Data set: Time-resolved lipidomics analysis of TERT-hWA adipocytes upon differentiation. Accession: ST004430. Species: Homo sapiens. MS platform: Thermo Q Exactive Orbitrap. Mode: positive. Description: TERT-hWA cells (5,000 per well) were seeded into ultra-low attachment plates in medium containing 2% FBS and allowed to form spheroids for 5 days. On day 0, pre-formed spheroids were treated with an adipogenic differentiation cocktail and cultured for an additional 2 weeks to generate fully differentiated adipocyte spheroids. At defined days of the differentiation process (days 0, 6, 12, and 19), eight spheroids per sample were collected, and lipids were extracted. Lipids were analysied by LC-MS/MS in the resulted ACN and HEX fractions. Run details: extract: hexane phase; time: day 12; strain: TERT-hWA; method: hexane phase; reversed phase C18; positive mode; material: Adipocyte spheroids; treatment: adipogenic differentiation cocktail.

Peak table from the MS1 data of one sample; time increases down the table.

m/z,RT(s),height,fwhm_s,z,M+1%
393.298,1946,2.5e5,237,-,-
398.888,1946,1.7e5,462,-,-
555.466,1946,6.7e4,199,-,-
277.178,1946,5.9e4,109,-,-
631.810,1946,5.3e4,32,-,-
505.864,1949,1.5e5,205,-,-
573.851,1949,1.3e5,165,-,-
272.942,1951,3.6e5,448,-,-
349.060,1951,1.1e5,268,-,-
602.851,1951,8.8e4,202,-,-
379.917,1954,3.5e5,178,-,-
447.905,1954,3.3e5,109,-,-
422.882,1954,2.9e5,168,-,-
429.241,1954,2.7e5,239,-,-
354.895,1954,2.6e5,229,-,-
583.880,1954,2.6e5,56,-,-
365.106,1954,2.2e5,13,-,-
311.929,1954,2.0e5,253,-,-
558.857,1954,2.0e5,59,-,-
348.990,1954,1.8e5,292,-,-
281.173,1954,1.5e5,654,-,-
332.331,1954,9.4e4,16,-,-
388.255,1954,7.7e4,739,-,-
402.358,1954,6.4e4,75,-,-
416.374,1954,5.9e4,59,-,-
476.307,1954,5.1e4,19,-,-
765.838,1957,3.5e5,11,-,-
259.152,1957,3.3e5,35,-,-
476.904,1957,3.3e5,154,1,24
828.810,1957,3.2e5,11,-,-
515.892,1957,3.1e5,37,-,-
544.892,1957,3.0e5,24,1,21
284.331,1957,2.7e5,16,1,19
799.831,1957,2.7e5,8,-,-
257.136,1957,2.7e5,13,-,-
731.843,1957,2.6e5,8,-,-
896.797,1957,2.6e5,11,-,-
270.978,1957,2.6e5,13,-,-
697.851,1957,2.6e5,11,-,-
867.818,1957,2.5e5,8,-,-
612.879,1957,2.4e5,13,-,-
423.275,1957,2.2e5,8,-,-
901.812,1957,2.2e5,8,1,55
680.867,1957,2.1e5,13,-,-
833.825,1957,2.0e5,11,-,-
719.854,1957,2.0e5,11,-,-
626.845,1957,2.0e5,13,-,-
651.868,1957,2.0e5,19,-,-
964.784,1957,2.0e5,11,-,-
663.856,1957,1.9e5,8,-,-
694.833,1957,1.8e5,13,-,-
315.178,1957,1.7e5,69,-,-
969.800,1957,1.7e5,11,-,-
457.278,1957,1.7e5,37,-,-
401.262,1957,1.7e5,8,-,-
261.110,1957,1.5e5,308,-,-
787.841,1957,1.5e5,19,-,-
261.131,1957,1.5e5,13,-,-
748.854,1957,1.5e5,13,-,-
277.910,1957,1.4e5,22,-,-
855.828,1957,1.4e5,11,-,-
413.885,1957,1.3e5,13,-,-
399.308,1957,1.3e5,61,-,-
816.842,1957,1.3e5,8,-,-
830.808,1957,1.3e5,13,-,-
406.953,1957,1.3e5,11,-,-
481.873,1957,1.2e5,11,-,-
345.898,1957,1.2e5,16,-,-
1100.758,1957,1.2e5,11,-,-
762.820,1957,1.2e5,13,-,-
629.864,1957,1.1e5,19,-,-
271.153,1957,1.1e5,329,-,-
359.241,1957,1.1e5,61,-,-
301.162,1957,1.1e5,83,-,-
898.796,1957,1.0e5,13,-,-
443.335,1957,9.6e4,319,-,-
556.944,1957,9.2e4,67,-,-
313.236,1957,8.6e4,718,-,-
317.194,1957,8.3e4,61,-,-
542.928,1957,8.3e4,11,-,-
549.861,1957,8.2e4,8,-,-
255.121,1957,7.9e4,568,-,-
429.319,1957,7.5e4,13,-,-
759.853,1957,7.5e4,11,-,-
952.818,1957,7.4e4,13,-,-
368.425,1957,7.0e4,51,-,-
304.300,1957,6.9e4,104,-,-
966.784,1957,6.7e4,11,-,-
272.259,1957,6.2e4,13,-,-
414.184,1957,5.7e4,37,-,-
287.147,1957,5.6e4,48,-,-
256.079,1957,5.3e4,40,-,-
317.903,1957,5.0e4,13,-,-
774.331,1957,5.0e4,11,-,-
324.217,1959,3.8e5,16,1,16
650.851,1959,3.6e5,13,-,-
504.859,1959,3.2e5,11,-,-
718.838,1959,3.1e5,11,-,-
744.845,1959,2.7e5,11,-,-
778.838,1959,2.3e5,11,-,-
351.100,1959,2.3e5,22,-,-
812.833,1959,2.2e5,11,-,-
914.814,1959,2.2e5,11,-,-
676.858,1959,2.1e5,8,-,-
710.851,1959,2.1e5,11,-,-
786.826,1959,2.1e5,14,-,-
880.820,1959,2.0e5,11,-,-
317.115,1959,1.6e5,101,-,-
948.808,1959,1.6e5,11,-,-
982.802,1959,1.6e5,11,-,-
474.941,1959,1.2e5,11,-,-
358.251,1959,1.1e5,14,-,-
264.929,1959,1.1e5,16,-,-
779.344,1959,1.1e5,13,-,-
671.847,1959,9.5e4,11,-,-
1118.779,1959,8.3e4,11,-,-
642.864,1959,8.2e4,8,-,-
331.210,1959,8.1e4,13,-,-
842.319,1959,7.2e4,8,-,-
1051.294,1959,7.1e4,8,-,-
604.867,1959,7.0e4,8,-,-
368.883,1962,3.6e5,11,-,-
436.871,1962,3.2e5,11,-,-
572.847,1962,2.2e5,11,-,-
846.826,1962,2.0e5,11,-,-
640.834,1962,1.8e5,21,-,-
854.813,1962,1.7e5,14,-,-
708.821,1962,1.6e5,19,-,-
346.010,1962,1.6e5,8,-,-
922.801,1962,1.4e5,14,1,57
990.789,1962,1.2e5,14,1,75
739.835,1962,1.1e5,8,-,-
773.829,1962,1.1e5,14,-,-
844.794,1962,1.0e5,16,-,-
807.822,1962,1.0e5,11,-,-
875.809,1962,1.0e5,14,-,-
468.891,1962,9.1e4,11,-,-
1016.795,1962,9.0e4,14,-,-
909.803,1962,7.4e4,11,-,-
1079.770,1962,7.1e4,8,-,-
980.767,1962,7.0e4,13,-,-
977.789,1962,6.7e4,14,-,-
849.805,1962,4.3e4,11,-,-
271.033,1965,2.3e5,30,-,-
269.198,1965,6.3e4,11,-,-
252.145,1965,6.0e4,11,-,-
283.213,1965,6.0e4,11,-,-
315.084,1965,5.6e4,13,-,-
437.255,1965,4.5e4,11,-,-
415.242,1965,4.4e4,8,-,-
285.049,1965,4.0e4,27,-,-
299.259,1965,2.5e4,33,-,-
355.012,1970,7.2e4,27,-,-
314.098,1970,4.4e4,13,-,-
782.808,1970,3.7e4,16,-,-
850.796,1970,3.4e4,11,-,-
252.160,1970,3.3e4,27,-,-
359.008,1970,2.7e4,24,-,-
648.828,1970,2.5e4,14,-,-
918.784,1970,2.3e4,11,-,-
442.871,1973,1.0e5,19,-,-
306.895,1973,9.9e4,22,-,-
510.858,1973,8.0e4,19,-,-
374.883,1973,7.8e4,16,-,-
578.846,1973,7.2e4,16,-,-
646.833,1973,5.4e4,14,-,-
714.821,1973,4.2e4,14,-,-
357.009,1973,4.1e4,24,-,-
444.866,1973,3.9e4,16,-,-
512.853,1973,3.1e4,14,-,-
376.878,1973,2.8e4,16,-,-
580.841,1973,2.5e4,14,-,-
724.797,1973,1.9e4,14,-,-
832.822,1973,1.7e4,16,-,-
546.894,1973,1.7e4,16,-,-
780.808,1973,1.7e4,13,-,-
968.797,1973,1.4e4,11,-,-
383.332,1973,1.3e4,55,-,-
308.891,1976,4.1e4,19,-,-
696.847,1976,3.2e4,22,-,-
355.287,1976,2.9e4,44,-,-
277.176,1976,2.6e4,30,-,-
754.813,1976,2.3e4,16,-,-
656.808,1976,2.1e4,13,-,-
410.917,1976,1.9e4,22,-,-
712.821,1976,1.9e4,13,-,-
439.873,1976,1.8e4,16,-,-
822.801,1976,1.7e4,14,-,-
478.905,1976,1.7e4,16,-,-
507.861,1976,1.5e4,11,-,-
652.790,1976,1.4e4,14,-,-
698.793,1976,1.3e4,14,-,-
534.867,1976,1.3e4,16,-,-
266.102,1976,1.1e4,16,-,-
272.945,1978,1.4e5,33,1,13
628.860,1978,4.4e4,22,-,-
384.857,1978,3.4e4,30,-,-
508.859,1978,3.0e4,24,-,-
618.840,1978,2.9e4,22,-,-
520.833,1978,2.6e4,24,-,-
686.827,1978,2.5e4,16,-,-
764.834,1978,2.4e4,19,-,-
576.846,1978,2.4e4,22,-,-
644.834,1978,2.0e4,19,-,-
584.803,1978,2.0e4,16,-,-
494.832,1978,2.0e4,19,-,-
303.898,1978,1.9e4,22,-,-
646.793,1978,1.7e4,19,-,-
630.807,1978,1.5e4,16,-,-
890.787,1978,1.3e4,13,-,-
492.886,1981,8.0e4,27,-,-
560.873,1981,6.4e4,24,-,-
482.865,1981,4.3e4,27,-,-
316.870,1981,3.7e4,35,-,-
440.871,1981,3.5e4,33,-,-
550.852,1981,3.3e4,24,-,-
578.805,1981,3.0e4,19,-,-
448.827,1981,2.7e4,22,-,-
380.839,1981,2.5e4,30,-,-
516.815,1981,2.2e4,19,-,-
770.794,1981,1.9e4,14,-,-
341.934,1981,1.7e4,24,-,-
714.780,1981,1.6e4,11,-,-
782.765,1981,1.5e4,14,-,-
371.886,1981,1.5e4,19,-,-
342.930,1981,1.5e4,24,-,-
650.790,1981,1.3e4,16,-,-
466.879,1981,1.3e4,19,-,-
454.914,1981,1.1e4,22,-,-
522.901,1981,1.1e4,16,-,-
760.769,1981,8.7e3,11,-,-
385.874,1981,8.4e3,16,-,-
442.828,1984,5.4e4,25,-,-
510.816,1984,4.2e4,22,-,-
634.818,1984,3.5e4,22,-,-
426.843,1984,2.4e4,27,-,-
702.805,1984,2.2e4,25,-,-
562.819,1984,1.7e4,22,-,-
606.867,1984,1.7e4,19,-,-
582.803,1984,1.6e4,28,-,-
398.892,1984,1.4e4,22,-,-
624.795,1984,1.4e4,14,-,-
386.926,1984,1.1e4,16,-,-
674.854,1984,1.1e4,16,-,-
472.837,1984,1.0e4,11,-,-
317.886,1984,9.0e3,19,-,-
356.193,1984,8.3e3,25,-,-
374.840,1986,7.0e4,30,-,-
346.889,1986,6.5e4,30,1,17
414.878,1986,5.4e4,27,1,16
566.831,1986,4.0e4,30,-,-
538.879,1986,2.1e4,30,-,-
708.762,1986,1.3e4,14,-,-
516.773,1986,1.3e4,16,-,-
386.796,1986,1.3e4,49,-,-
680.811,1986,1.2e4,25,-,-
448.785,1986,1.2e4,25,-,-
432.800,1986,1.2e4,30,-,-
330.904,1986,1.1e4,28,-,-
360.852,1986,1.0e4,25,-,-
690.831,1986,9.5e3,19,-,-
390.814,1986,9.5e3,22,-,-
278.902,1989,6.8e4,47,1,12
270.972,1989,3.0e4,74,-,-
470.892,1989,2.9e4,36,-,-
420.834,1989,2.2e4,25,-,-
312.852,1989,2.1e4,41,-,-
572.788,1989,2.1e4,30,-,-
612.823,1989,1.5e4,30,-,-
640.776,1989,1.4e4,22,-,-
377.842,1989,8.5e3,16,-,-
328.234,1989,8.3e3,19,-,-
352.846,1992,3.4e4,38,-,-
520.772,1992,1.2e4,33,-,-
436.855,1992,1.1e4,52,-,-
251.941,1992,1.0e4,52,-,-
318.938,1992,9.2e3,25,-,-
402.903,1995,3.7e4,63,1,28
330.864,1995,2.7e4,60,-,-
476.849,1995,2.5e4,41,-,-
535.337,1995,1.1e4,66,-,-
696.789,1995,1.1e4,38,-,-
285.891,1995,9.0e3,36,-,-
293.211,1995,8.9e3,44,-,-
408.861,1997,1.9e4,36,-,-
482.804,1997,1.5e4,44,-,-
578.745,1997,1.3e4,47,-,-
262.916,1997,1.0e4,38,-,-
366.808,1997,8.9e3,14,-,-
702.745,1997,8.5e3,25,-,-
384.833,1997,8.5e3,47,-,-
472.795,1997,7.7e3,25,-,-
334.916,2000,3.0e4,71,-,-
300.025,2000,1.2e4,68,-,-
584.700,2000,1.0e4,36,-,-
618.777,2000,9.0e3,68,-,-
302.922,2000,6.6e3,16,-,-
400.930,2003,1.5e4,47,-,-
258.930,2003,1.2e4,79,-,-
420.901,2003,1.0e4,41,-,-
606.806,2003,9.9e3,49,-,-
394.974,2003,8.6e3,33,-,-
624.733,2003,8.5e3,25,-,-
414.817,2003,8.0e3,30,-,-
284.172,2003,7.8e3,19,-,-
341.978,2008,1.0e4,30,-,-
373.969,2008,9.2e3,33,-,-
284.939,2008,8.1e3,35,-,-
381.900,2011,1.5e4,60,-,-
270.171,2011,9.9e3,87,-,-
313.911,2011,7.4e3,19,-,-
326.986,2014,1.9e4,71,-,-
307.955,2014,1.6e4,66,-,-
496.770,2014,1.0e4,90,-,-
315.273,2014,9.2e3,79,-,-
322.934,2014,8.4e3,19,-,-
341.905,2014,8.1e3,55,-,-
554.796,2017,9.8e3,47,-,-
463.891,2017,9.5e3,60,-,-
348.275,2017,8.7e3,36,-,-
368.866,2019,1.0e4,49,-,-
268.200,2019,9.7e3,66,-,-
403.833,2022,1.4e4,90,-,-
436.878,2022,1.3e4,46,-,-
251.001,2022,8.1e3,41,-,-
370.819,2025,1.0e4,85,-,-
371.866,2025,8.9e3,44,-,-
414.777,2025,8.7e3,19,-,-
374.255,2025,8.7e3,82,-,-
538.818,2025,8.6e3,49,-,-
353.000,2025,8.3e3,33,-,-
491.812,2028,1.2e4,76,-,-
276.145,2028,1.1e4,90,-,-
283.867,2028,8.8e3,60,-,-
282.243,2028,7.7e3,16,-,-
406.899,2028,7.4e3,22,-,-
273.109,2028,7.3e3,16,-,-
376.986,2028,6.7e3,24,-,-
271.116,2028,6.6e3,27,-,-
587.367,2030,1.1e4,52,-,-
305.994,2030,9.8e3,71,-,-
298.064,2030,8.3e3,27,-,-
365.886,2030,7.6e3,46,-,-
399.897,2030,7.1e3,19,-,-
690.772,2033,8.8e3,44,-,-
556.742,2033,7.9e3,27,-,-
380.265,2033,7.3e3,22,-,-
408.978,2033,7.3e3,30,-,-
322.238,2033,6.7e3,19,-,-
484.895,2036,8.9e3,60,-,-
392.266,2036,7.5e3,25,-,-
268.192,2039,1.1e4,60,-,-
453.891,2039,9.3e3,35,-,-
328.115,2039,9.1e3,19,-,-
311.974,2039,8.2e3,27,-,-
257.933,2041,9.9e3,71,-,-
296.186,2041,9.2e3,54,-,-
337.891,2041,9.1e3,63,-,-
384.297,2041,9.0e3,55,-,-
338.233,2041,8.9e3,19,-,-
482.407,2041,8.2e3,24,-,-
370.916,2044,1.2e4,65,-,-
341.862,2044,1.0e4,71,-,-
348.933,2047,1.3e4,71,-,-
376.821,2047,1.2e4,71,-,-
500.726,2049,9.0e3,68,-,-
384.833,2049,8.5e3,22,-,-
480.852,2052,1.1e4,90,-,-
348.920,2052,1.0e4,76,-,-
296.875,2052,9.4e3,74,-,-
394.832,2052,9.2e3,66,-,-
265.181,2052,8.0e3,36,-,-
634.757,2055,1.1e4,79,-,-
616.827,2055,9.7e3,82,-,-
433.821,2055,7.9e3,60,-,-
313.871,2058,8.7e3,44,-,-
498.767,2058,8.4e3,22,-,-
396.870,2060,8.8e3,24,-,-
278.133,2060,7.5e3,35,-,-
609.381,2063,1.1e4,71,-,-
414.807,2063,8.6e3,46,-,-
283.867,2063,8.1e3,16,-,-
302.922,2066,9.1e3,49,-,-
389.167,2066,8.5e3,16,-,-
392.265,2068,1.0e4,30,-,-
315.179,2068,9.4e3,35,-,-
302.270,2068,8.6e3,41,-,-
322.259,2071,9.4e3,57,-,-
638.756,2074,9.8e3,30,-,-
278.233,2077,1.0e4,33,-,-
370.130,2077,9.6e3,33,-,-
251.001,2077,9.5e3,49,-,-
254.176,2077,8.4e3,30,-,-
570.769,2079,9.9e3,76,-,-
379.252,2079,9.3e3,16,-,-
379.918,2082,8.1e3,16,-,-
